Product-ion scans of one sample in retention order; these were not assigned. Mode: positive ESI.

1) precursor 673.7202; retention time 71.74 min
# Mass  int %
656.8823  8.0
655.9276  100.0
603.9163  7.0
589.9078  10.6
575.8940  7.1
561.8107  11.3
519.7538  7.9
505.7516  8.1
435.7296  10.2
421.6835  7.4

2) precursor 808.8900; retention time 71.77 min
# Mass  int %
752.6225  57.1
535.6028  38.9
450.3769  32.6
445.9813  36.8
225.9316  33.3
220.8194  34.5
184.0723  100.0
125.0962  46.9
123.1164  57.2
109.1012  36.7

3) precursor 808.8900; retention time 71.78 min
# Mass  int %
792.1609  6.0
791.0771  100.0
790.1112  5.0
774.0612  13.6
773.0587  10.0
760.0931  3.0
756.0942  3.4
753.9211  9.0
752.8918  5.6
749.5480  7.5

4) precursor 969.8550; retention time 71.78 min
# Mass  int %
953.1632  12.9
952.2233  100.0
951.2416  53.8
934.2841  11.8
933.3461  5.4
924.1703  5.8
914.1086  7.2
910.1622  9.8
668.8811  6.2
650.8513  6.3

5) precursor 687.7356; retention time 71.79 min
# Mass  int %
669.9613  100.0
631.8912  13.1
617.8303  10.5
603.8074  11.7
589.7533  13.6
561.7677  12.1
547.8162  14.0
533.6954  11.9
519.7281  11.1
505.6765  15.0

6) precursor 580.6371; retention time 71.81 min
# Mass  int %
563.9109  76.4
562.8869  100.0

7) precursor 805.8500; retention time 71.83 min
# Mass  int %
789.1024  79.6
788.0804  100.0
787.0300  8.3
772.0973  6.9
771.0916  41.2
760.1110  8.6
753.1490  9.3
750.0118  11.3
537.8790  8.7
450.6570  7.4

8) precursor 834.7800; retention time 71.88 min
# Mass  int %
818.1290  23.7
817.1012  100.0
816.2133  28.3
803.0026  8.5
799.0906  11.8
777.0425  8.3
589.7355  8.6
566.8212  10.1
550.8267  7.9
535.7026  7.7

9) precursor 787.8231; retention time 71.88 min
# Mass  int %
770.9679  9.8
770.0465  100.0
769.0839  15.1
756.0698  4.4
752.1053  18.1
746.0532  7.2
731.9349  6.2
729.9619  12.1
727.9851  5.6
184.1324  12.9

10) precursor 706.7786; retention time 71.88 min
# Mass  int %
706.7800  100.0
356.3879  16.8
351.3622  5.8
341.3602  4.1
328.3573  10.0
323.3305  7.4
300.3256  13.0
285.2977  3.9
284.2942  5.4
184.0730  42.9

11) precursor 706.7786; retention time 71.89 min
# Mass  int %
690.8583  2.3
689.9513  100.0
689.0052  46.9
687.9406  9.7
672.8567  1.9
671.9194  3.9
671.0526  2.9
650.9580  2.1
646.9362  2.3
184.1414  6.7

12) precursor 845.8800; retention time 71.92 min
# Mass  int %
829.0765  18.3
828.0714  84.1
827.2581  7.5
810.1018  17.3
789.9803  21.4
786.0450  7.5
660.8874  14.5
609.8818  100.0
608.8913  18.3
561.7922  7.5

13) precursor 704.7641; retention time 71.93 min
# Mass  int %
690.0403  7.0
687.9295  100.0
686.9114  96.3
685.9529  22.4
669.8899  13.1
668.9677  7.4
644.8406  7.3
365.4346  7.2
341.1247  8.2
184.0986  9.9

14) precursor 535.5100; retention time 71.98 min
# Mass  int %
518.7408  21.9
517.7894  100.0
516.6827  26.3
281.3089  64.0
155.0911  18.5

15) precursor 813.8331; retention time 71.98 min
# Mass  int %
796.0776  100.0
778.0193  11.3
758.0457  7.4
756.1420  7.4
730.0441  6.5
673.9648  5.7
645.8605  5.8
547.8070  6.1
519.6899  6.8
184.1504  6.6

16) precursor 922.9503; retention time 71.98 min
# Mass  int %
922.9417  9.2
866.7577  17.0
865.7526  4.6
810.6946  100.0
809.6906  17.4
754.6335  32.0
753.6287  7.4
698.5720  3.1
131.0702  5.4
113.0596  3.9

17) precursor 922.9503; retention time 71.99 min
# Mass  int %
905.1981  3.8
904.2449  2.1
867.7950  5.0
867.0143  100.0
866.1029  17.7
865.2939  1.7
810.9701  9.9
809.9493  2.0
639.7886  1.9
609.8840  1.4

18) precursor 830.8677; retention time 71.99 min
# Mass  int %
814.0630  16.3
813.0875  100.0
799.1509  3.0
796.0955  3.9
795.0701  8.0
775.0635  9.8
773.1145  4.2
771.0260  2.9
645.7305  2.9
576.9213  11.0

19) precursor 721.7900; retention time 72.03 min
# Mass  int %
705.0149  100.0
704.0211  79.4
703.1085  39.3
691.0977  11.5
666.0299  8.7
661.9468  10.6
650.8958  7.8
591.8155  6.9
339.7488  6.6
184.0497  8.2

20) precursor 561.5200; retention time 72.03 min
# Mass  int %
544.8063  5.4
543.7632  100.0
542.7372  6.1
519.5881  3.3
517.5070  3.4
503.6138  5.5
502.4219  3.4
501.3481  10.2
476.2570  2.6
351.6580  3.0

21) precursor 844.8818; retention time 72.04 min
# Mass  int %
828.1730  20.5
827.0502  45.3
810.0933  6.1
789.0812  7.7
659.7573  12.9
608.8439  100.0
590.8149  7.9
588.7915  8.3
587.6594  3.6
562.7896  7.2

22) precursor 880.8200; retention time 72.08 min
# Mass  int %
864.0402  29.7
863.1068  18.3
607.7363  83.0
606.7737  72.4
605.7679  20.5
581.7482  70.1
580.7614  74.4
579.7461  100.0
578.7411  80.5
577.7563  27.7

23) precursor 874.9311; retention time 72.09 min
# Mass  int %
858.1127  38.1
857.1929  100.0
856.3042  11.8
840.1067  7.2
839.1702  7.3
819.0367  16.0
689.9385  10.2
603.7057  13.8
577.7795  7.4
575.6782  19.8

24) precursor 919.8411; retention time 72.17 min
# Mass  int %
903.0806  13.2
902.1664  28.1
901.2039  21.7
885.1495  6.3
863.9779  100.0
662.9141  4.2
620.7938  5.5
606.8127  4.0
605.7816  5.8
550.8680  4.2

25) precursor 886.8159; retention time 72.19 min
# Mass  int %
886.8268  15.3
868.9225  6.1
830.7946  100.0
829.7893  25.0
774.7388  6.5
184.0733  12.1
140.1435  4.8
123.1167  4.5
109.1010  4.3
95.0856  3.6

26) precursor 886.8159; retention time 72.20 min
# Mass  int %
870.0464  23.2
869.1895  56.5
868.1390  18.0
831.0660  100.0
830.0573  95.6
629.8092  12.9
628.7607  8.5
603.7452  6.4
601.7448  9.0
563.7919  5.9

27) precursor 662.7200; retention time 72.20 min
# Mass  int %
645.9067  17.3
644.9677  100.0

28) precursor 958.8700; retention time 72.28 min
# Mass  int %
942.1251  100.0
941.1859  80.0
660.7941  18.3
659.7988  63.4
658.8140  80.4
657.8055  29.2
632.7715  28.5
631.7855  28.7
630.7449  28.1
604.7432  23.7

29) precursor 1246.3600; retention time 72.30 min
# Mass  int %
638.7076  51.4
637.7043  100.0
636.7003  46.4
610.6765  45.2
609.6727  92.2
608.6693  51.4
591.6638  2.2
353.3957  2.7
352.3934  2.7
296.3310  2.2

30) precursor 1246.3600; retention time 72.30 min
# Mass  int %
639.6196  2.1
638.8822  47.8
637.9218  100.0
636.9362  48.1
611.7529  1.1
610.8612  41.7
609.8821  85.9
608.9000  48.9
591.9076  1.5

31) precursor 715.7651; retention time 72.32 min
# Mass  int %
697.9501  100.0
696.9730  8.7
631.8059  9.0
589.7968  7.3
575.8365  7.0
561.7133  10.3
547.7159  7.5
505.7788  8.1
491.6798  9.4
474.6918  7.5

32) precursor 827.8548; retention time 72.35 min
# Mass  int %
812.0621  8.4
811.1187  100.0
810.2621  8.3
793.1050  7.3
773.0056  6.9
771.1532  6.1
769.1278  5.3
576.6877  11.6
575.6393  5.4
562.8210  5.8

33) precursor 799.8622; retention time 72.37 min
# Mass  int %
782.8955  10.8
782.0583  100.0
764.0509  5.1
743.9846  8.0
742.0985  7.1
716.0107  4.8
673.9489  4.6
631.8300  4.6
603.8029  4.1
547.5758  10.2

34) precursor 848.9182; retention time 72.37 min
# Mass  int %
832.1260  98.6
831.2311  100.0
830.4860  17.0
814.2559  44.3
796.0649  19.9
794.0546  22.4
577.8510  28.1
575.7943  20.0
550.8754  10.9
549.7733  45.3

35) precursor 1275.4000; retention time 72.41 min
# Mass  int %
1259.0487  1.6
1007.0202  1.3
639.7108  36.5
638.7075  100.0
637.7043  99.6
636.6998  31.0
620.6976  2.5
619.6875  1.8
354.4107  1.3
324.3612  2.2

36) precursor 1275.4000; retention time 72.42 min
# Mass  int %
639.9180  30.8
638.9240  95.4
637.9596  100.0
636.9337  34.4

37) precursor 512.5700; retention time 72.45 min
# Mass  int %
447.3608  4.5
445.2178  4.7
358.3944  100.0
357.3910  92.7
356.3890  19.8
316.1802  5.9
279.1385  5.1
260.7332  4.5

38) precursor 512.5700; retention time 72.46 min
# Mass  int %
494.7164  25.7
478.7270  2.3
476.5651  2.3
454.7662  2.7
438.3578  2.3
425.4655  2.5
424.7198  2.2
372.1572  3.2
360.2794  2.3
359.1059  100.0

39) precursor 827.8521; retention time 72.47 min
# Mass  int %
810.1442  100.0
809.3790  7.2
792.0554  9.9
786.1597  6.4
782.0507  5.1
772.0488  7.4
770.1466  10.8
767.9930  4.7
575.5801  14.5
365.4529  4.5

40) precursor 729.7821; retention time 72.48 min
# Mass  int %
711.9579  100.0
710.9152  12.9
673.9414  9.3
631.8864  10.4
617.8378  9.2
589.8087  11.0
561.7834  9.1
505.7412  9.3
391.3968  10.5
390.3885  13.1

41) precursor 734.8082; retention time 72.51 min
# Mass  int %
717.9503  100.0
717.1749  21.7
716.0018  3.8
195.2455  1.1
184.2113  1.8
183.1929  1.3
169.2100  1.3
155.1706  1.4
153.1721  1.5
141.1671  1.1

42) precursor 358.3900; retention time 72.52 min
# Mass  int %
330.1986  12.1
326.6908  21.7
313.2646  15.5
300.3217  100.0
299.3189  33.0
284.3552  17.8
239.2345  27.0
212.1699  11.9
201.2000  31.5
98.1249  36.1

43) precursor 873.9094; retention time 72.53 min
# Mass  int %
857.1980  8.5
856.2261  39.3
855.4257  6.8
839.1901  1.8
838.2458  1.9
688.9858  3.3
638.9802  3.4
637.9484  100.0
636.9666  23.6
590.9146  2.3

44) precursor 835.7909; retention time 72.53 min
# Mass  int %
820.1880  56.4
819.1708  100.0
818.1523  19.5
802.2096  53.5
801.2654  15.4
780.9961  14.2
777.2808  15.5
753.0701  13.2
563.7820  48.6
537.5475  30.2

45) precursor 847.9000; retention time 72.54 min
# Mass  int %
831.0684  49.8
830.1180  100.0
829.3328  24.6
813.2179  35.0
792.1134  18.9
591.7644  18.3
590.9540  29.5
565.6992  16.0
564.8286  16.6
548.7662  23.2

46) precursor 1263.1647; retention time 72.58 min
# Mass  int %
1245.5272  95.3
1244.6044  24.3
1227.5425  10.8
1204.5986  12.3
1203.4644  15.0
702.7803  24.2
680.8625  41.6
660.5516  13.1
652.7487  100.0
650.7181  20.7

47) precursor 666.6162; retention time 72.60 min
# Mass  int %
587.2700  29.9
449.0900  32.4
357.3919  31.6
356.3863  100.0
353.3998  45.8
300.3222  35.3
184.0730  91.6
160.1678  29.5
139.0340  28.5
106.9134  32.0

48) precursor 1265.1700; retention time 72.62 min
# Mass  int %
1247.6487  45.7
1229.7520  12.5
706.9803  12.5
680.9188  72.7
678.7694  16.8
654.8806  10.3
652.8411  100.0
638.7946  11.3
634.9087  11.0
605.8793  17.3

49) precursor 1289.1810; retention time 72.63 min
# Mass  int %
1272.5892  100.0
1271.6733  48.2
1230.3398  31.3
1214.0579  32.7
883.8781  26.9
731.0824  24.1
703.9579  34.3
702.7443  40.3
681.9214  56.7
652.9615  37.4

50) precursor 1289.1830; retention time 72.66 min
# Mass  int %
1271.6528  100.0
1231.2494  65.0
740.9934  78.9
728.6279  56.7
712.8478  64.0
708.9688  70.2
652.9829  71.9
652.1222  67.4
638.9874  71.5
637.9731  57.5

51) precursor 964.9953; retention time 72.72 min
# Mass  int %
964.9906  13.5
908.8047  16.9
907.8012  8.0
852.7426  100.0
851.7378  18.7
796.6793  35.4
795.6776  8.5
131.0701  8.5
113.0597  6.5
95.0855  5.2

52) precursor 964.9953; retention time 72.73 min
# Mass  int %
948.2014  3.7
947.2128  9.9
946.2561  4.4
909.8662  5.3
909.0829  100.0
908.0707  41.5
853.0432  8.5
852.1719  3.3
682.7764  3.1
681.8962  8.9

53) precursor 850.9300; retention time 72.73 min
# Mass  int %
834.1294  14.7
833.0667  100.0
816.0941  12.8
815.1896  10.6
802.1257  2.1
798.0302  2.6
795.8923  25.0
794.9059  3.1
577.7494  12.9
551.7360  8.1

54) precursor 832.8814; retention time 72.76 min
# Mass  int %
815.8800  52.9
791.8632  21.9
759.8446  37.6
539.5939  64.0
502.8637  21.1
414.3219  21.6
203.1425  75.5
184.0732  100.0
103.8598  21.5
97.1009  33.7

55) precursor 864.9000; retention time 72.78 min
# Mass  int %
848.1990  18.8
847.1687  100.0
846.2341  18.0
830.1582  24.3
812.1312  25.6
809.0129  10.3
800.1345  26.7
782.2196  10.3
611.8617  15.5
563.7802  10.3

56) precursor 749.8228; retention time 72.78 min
# Mass  int %
731.8174  15.7
357.3909  15.8
356.3861  21.4
301.3293  24.5
300.3251  52.9
296.3304  14.0
273.2979  11.4
272.2947  43.8
268.3014  14.0
184.0729  100.0

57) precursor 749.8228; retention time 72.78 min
# Mass  int %
732.9539  100.0
732.0378  75.9
731.2328  37.0
693.9438  7.8
691.7601  9.4
689.9410  5.5
565.8195  5.8
381.4528  9.1
370.4453  8.2
184.2091  11.1

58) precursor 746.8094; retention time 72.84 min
# Mass  int %
730.0065  62.4
728.9415  66.4
712.0555  5.4
711.0209  4.8
688.9652  5.5
686.9659  8.7
605.7710  35.9
565.7424  5.1
564.8512  100.0
184.1221  8.4

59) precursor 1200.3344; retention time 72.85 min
# Mass  int %
1184.3781  19.7
1183.4386  100.0
1165.6145  17.0
1145.3359  19.4
1125.1943  11.4
652.7455  17.3
639.7914  19.4
638.8484  11.2
624.8187  39.2
596.7950  15.0

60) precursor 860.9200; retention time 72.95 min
# Mass  int %
844.2351  43.4
843.1777  100.0
842.2351  12.4
826.1381  12.7
825.2064  9.1
805.0186  40.2
804.1011  8.1
748.0399  10.8
594.8175  29.0
538.8082  8.8

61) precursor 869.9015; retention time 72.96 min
# Mass  int %
853.0605  6.2
852.1271  100.0
851.3674  11.5
834.1166  10.7
824.1472  5.2
814.0826  6.1
812.1011  9.9
810.0442  4.6
796.0297  4.7
782.0249  4.3

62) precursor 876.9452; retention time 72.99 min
# Mass  int %
860.0979  96.4
859.1743  91.2
858.2825  18.3
842.1293  100.0
841.0601  17.0
824.1097  11.8
821.1671  10.9
605.6982  11.1
603.7803  38.9
577.7863  68.5

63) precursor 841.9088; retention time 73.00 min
# Mass  int %
825.1864  9.0
824.1185  100.0
806.0765  5.4
800.1099  4.3
786.0721  5.1
784.1035  4.7
782.0258  6.0
757.9640  4.8
688.0106  3.9
184.1162  11.9

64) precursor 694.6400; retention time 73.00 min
# Mass  int %
676.7621  3.2
675.7567  18.0
358.3951  9.7
357.3918  100.0
356.3884  99.0
354.4001  3.5
353.3966  26.7
352.3936  24.3
339.3811  14.0
338.3779  14.3

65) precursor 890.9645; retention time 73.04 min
# Mass  int %
890.9713  100.0
872.9471  16.4
843.9152  4.1
835.7039  4.5
622.6792  2.9
550.5839  4.2
218.1234  6.0
217.1219  19.6
189.0916  3.0
106.9167  2.8

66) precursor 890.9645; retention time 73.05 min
# Mass  int %
874.0990  88.2
873.1801  100.0
872.2723  32.6
859.1813  11.4
856.2445  57.0
844.1367  14.8
838.1888  15.6
835.9927  19.2
622.9794  10.0
606.8722  11.5

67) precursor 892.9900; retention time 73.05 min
# Mass  int %
836.6929  65.8
518.1769  50.7
446.4202  58.0
384.7563  54.0
143.1055  100.0
126.0717  48.7
123.1162  65.9
109.1010  74.7
97.1012  89.5
95.0855  80.8

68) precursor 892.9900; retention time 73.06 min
# Mass  int %
876.2032  3.5
875.2219  100.0
858.2338  7.5
857.2612  10.4
844.2043  1.4
840.2548  1.6
838.0077  3.0
837.1003  2.6
835.9921  1.8
577.7628  1.2

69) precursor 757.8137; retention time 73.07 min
# Mass  int %
741.0978  7.5
739.9978  100.0
673.9086  9.2
645.8932  9.0
631.9210  7.0
603.9440  9.1
575.9229  7.1
547.8716  7.2
505.7539  8.5
503.2670  11.4

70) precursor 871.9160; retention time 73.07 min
# Mass  int %
855.0280  7.5
854.1613  100.0
853.1750  9.2
840.0414  3.9
836.1382  19.9
830.2284  6.0
817.1113  2.2
816.0591  12.9
814.2992  6.4
812.1654  5.6

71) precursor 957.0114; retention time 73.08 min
# Mass  int %
940.2384  13.8
939.2444  100.0
938.2113  15.1
925.3781  4.2
921.3734  5.6
911.3490  5.0
901.2538  10.8
900.3049  10.1
899.3049  5.7
897.1937  8.4

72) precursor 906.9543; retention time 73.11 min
# Mass  int %
890.1903  37.3
889.1097  100.0
888.2062  21.0
872.1888  30.9
854.1685  35.2
842.1990  27.1
635.8076  24.8
633.8832  20.7
607.8097  39.3
605.7736  31.5

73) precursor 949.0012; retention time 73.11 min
# Mass  int %
932.1741  30.2
931.2863  50.6
930.3297  20.7
914.2915  38.5
893.0898  32.2
886.1632  17.5
675.9137  20.8
649.8268  65.1
648.7936  23.5
647.8098  100.0

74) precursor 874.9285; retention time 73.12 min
# Mass  int %
859.2864  30.0
858.2472  35.6
857.3175  13.8
841.1636  100.0
823.1643  10.9
820.1704  5.1
802.2192  5.9
576.8329  7.3
575.8357  5.7
519.8775  3.0

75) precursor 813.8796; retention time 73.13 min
# Mass  int %
797.1434  11.1
796.1176  100.0
795.2843  6.1
778.1506  7.5
772.1135  14.8
758.0748  13.9
756.0334  49.2
753.9971  6.3
730.0104  9.7
184.0913  15.0

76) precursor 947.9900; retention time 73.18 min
# Mass  int %
931.2355  73.5
930.2976  100.0
929.3781  46.4
913.2374  37.2
892.1650  79.9
885.3037  73.7
676.9681  75.3
674.9219  44.5
648.8516  96.3
647.8760  42.4

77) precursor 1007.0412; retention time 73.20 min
# Mass  int %
989.3042  6.6
988.4252  1.9
952.1740  2.6
951.1659  100.0
950.2417  9.4
924.2976  1.8
906.2871  1.5
895.1780  11.3
637.9928  2.9
629.8066  3.1

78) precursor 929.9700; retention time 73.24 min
# Mass  int %
913.2582  41.8
912.2561  100.0
911.2880  28.1
896.2823  6.5
895.2002  5.6
894.2194  21.2
874.1467  52.6
873.1750  40.0
872.1764  6.0
870.0941  7.0

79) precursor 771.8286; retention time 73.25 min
# Mass  int %
754.0547  100.0
753.1294  12.1
716.0011  12.0
688.0142  9.8
673.9133  9.9
645.9694  11.8
631.8716  11.4
603.9362  10.8
547.7784  9.4
519.7113  10.0

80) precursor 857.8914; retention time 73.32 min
# Mass  int %
841.0903  8.3
840.1510  100.0
839.2810  16.1
828.2465  4.1
826.1411  17.1
822.1241  26.0
808.1768  23.4
802.1075  6.1
800.1163  57.9
798.0804  5.5

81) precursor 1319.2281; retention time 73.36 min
# Mass  int %
1301.8027  100.0
1262.4229  32.3
1260.9286  22.8
1259.5225  32.1
1247.5327  24.3
1165.6522  25.1
741.9033  23.4
709.1010  34.8
638.7592  29.7
595.2155  31.6

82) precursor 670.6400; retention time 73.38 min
# Mass  int %
653.7196  21.3
652.8572  46.3
634.6470  5.3
612.7807  5.8
553.8900  100.0
552.9008  21.8
539.8736  8.2
525.8712  10.1
414.4836  16.2
372.4573  5.3

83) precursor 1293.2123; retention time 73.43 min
# Mass  int %
1275.7069  23.9
1274.9116  6.5
1257.5845  3.7
709.8036  10.1
708.7991  100.0
706.8582  5.2
681.7781  3.8
680.8503  40.1
666.7868  4.9
652.8927  5.0

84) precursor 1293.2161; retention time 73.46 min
# Mass  int %
1277.5168  41.2
1276.8031  66.0
1043.2227  33.5
737.7712  28.5
736.9235  63.4
734.9764  68.2
710.9672  53.5
709.8785  50.9
709.0093  100.0
681.0201  62.8

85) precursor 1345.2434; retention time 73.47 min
# Mass  int %
1328.6000  100.0
1327.8500  39.9
1314.5499  18.0
1216.7787  17.8
1080.0823  20.4
742.9109  17.9
738.8110  13.9
734.8680  12.6
698.9229  13.0
681.9495  13.1

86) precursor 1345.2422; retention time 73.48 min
# Mass  int %
1327.7087  100.0
1326.5485  21.1
1285.5547  20.0
740.0121  19.1
738.9840  16.9
736.8898  20.7
732.9261  16.2
708.9054  16.5
679.9876  17.7
665.9734  19.9

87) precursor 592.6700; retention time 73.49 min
# Mass  int %
592.9525  0.6
592.9067  0.6
592.8647  0.7
592.6736  100.0
592.5140  0.7
592.4719  0.7
592.4294  0.7
592.3848  0.6
592.3422  0.6
591.6635  53.4

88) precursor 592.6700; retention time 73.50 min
# Mass  int %
574.7622  97.8
353.6503  100.0

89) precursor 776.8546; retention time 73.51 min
# Mass  int %
776.8573  100.0
758.8466  3.3
356.3885  2.2
300.3256  25.1
296.3306  6.0
282.3154  2.4
272.2944  12.4
268.2996  2.7
216.2319  1.1
184.0729  3.8

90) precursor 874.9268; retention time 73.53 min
# Mass  int %
858.1993  50.4
857.2797  39.7
856.4021  6.8
840.1989  100.0
839.4550  10.6
822.2198  9.8
689.9565  4.1
639.0532  4.9
575.8029  12.2
519.8054  6.6

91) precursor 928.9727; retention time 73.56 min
# Mass  int %
912.2538  95.5
911.2842  100.0
910.3390  25.2
894.3322  16.4
893.3606  9.8
883.3035  5.8
873.1611  37.3
872.1694  23.4
871.3097  7.1
869.2360  6.0

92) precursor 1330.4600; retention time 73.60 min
# Mass  int %
1309.2559  1.3
1298.4332  1.1
666.7388  47.9
665.7354  100.0
664.7314  46.6
648.7367  1.1
647.7305  1.9
353.3955  2.3
352.3930  2.4

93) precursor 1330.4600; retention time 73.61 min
# Mass  int %
666.9537  44.7
665.9746  100.0
665.0146  63.0
647.9716  1.6

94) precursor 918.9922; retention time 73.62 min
# Mass  int %
902.2251  94.9
901.2572  94.4
900.2405  22.5
884.3381  100.0
883.4902  14.7
866.2703  17.3
859.0549  7.7
857.9054  7.3
606.9185  10.3
550.8656  10.9

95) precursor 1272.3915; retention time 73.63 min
# Mass  int %
664.7321  100.0
646.7202  2.3
636.7010  12.3
608.6696  96.0
590.6589  2.0
352.3935  4.9
296.3307  1.4

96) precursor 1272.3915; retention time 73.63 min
# Mass  int %
1254.4497  1.5
665.6974  4.8
664.9571  100.0
636.9125  10.6
609.8825  2.4
608.8999  85.7
590.8489  1.6

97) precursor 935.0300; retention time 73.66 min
# Mass  int %
918.1838  4.9
917.2629  100.0
916.4390  7.8
900.1661  10.6
899.1801  10.1
886.1615  1.7
882.1926  1.3
880.1149  3.2
879.1155  1.7
663.8335  2.7

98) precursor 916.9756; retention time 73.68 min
# Mass  int %
900.1925  33.2
899.2112  41.2
898.2081  10.3
883.2136  2.3
882.1975  100.0
881.3163  8.3
864.1753  9.5
843.2368  4.0
633.0207  2.3
592.8554  3.9

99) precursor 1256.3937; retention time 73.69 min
# Mass  int %
1238.5494  57.4
1200.4359  37.3
1196.5884  29.7
1182.7056  12.4
695.8992  100.0
694.7975  95.0
681.9482  13.7
669.7395  23.6
653.8932  16.7
652.7754  16.6

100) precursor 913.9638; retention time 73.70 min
# Mass  int %
897.2396  7.4
896.2159  100.0
895.2394  15.3
878.2339  13.9
872.2255  5.4
858.0765  9.4
856.2368  7.2
854.1533  3.6
840.2129  2.8
837.9281  2.7

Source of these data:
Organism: Homo sapiens
Instrument: LTQ Orbitrap Velos
Study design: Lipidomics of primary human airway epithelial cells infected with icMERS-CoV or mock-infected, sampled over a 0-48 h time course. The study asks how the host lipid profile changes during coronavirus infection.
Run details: time: 24 h; method: lipidomics LC-MS/MS positive mode, HSS T3 column, LTQ Orbitrap Velos; material: primary human airway epithelial cells; treatment: icMERS-CoV infection
Title: Primary human airway epithelial cells lipidome response to an icMERS coronavirus MHAE003
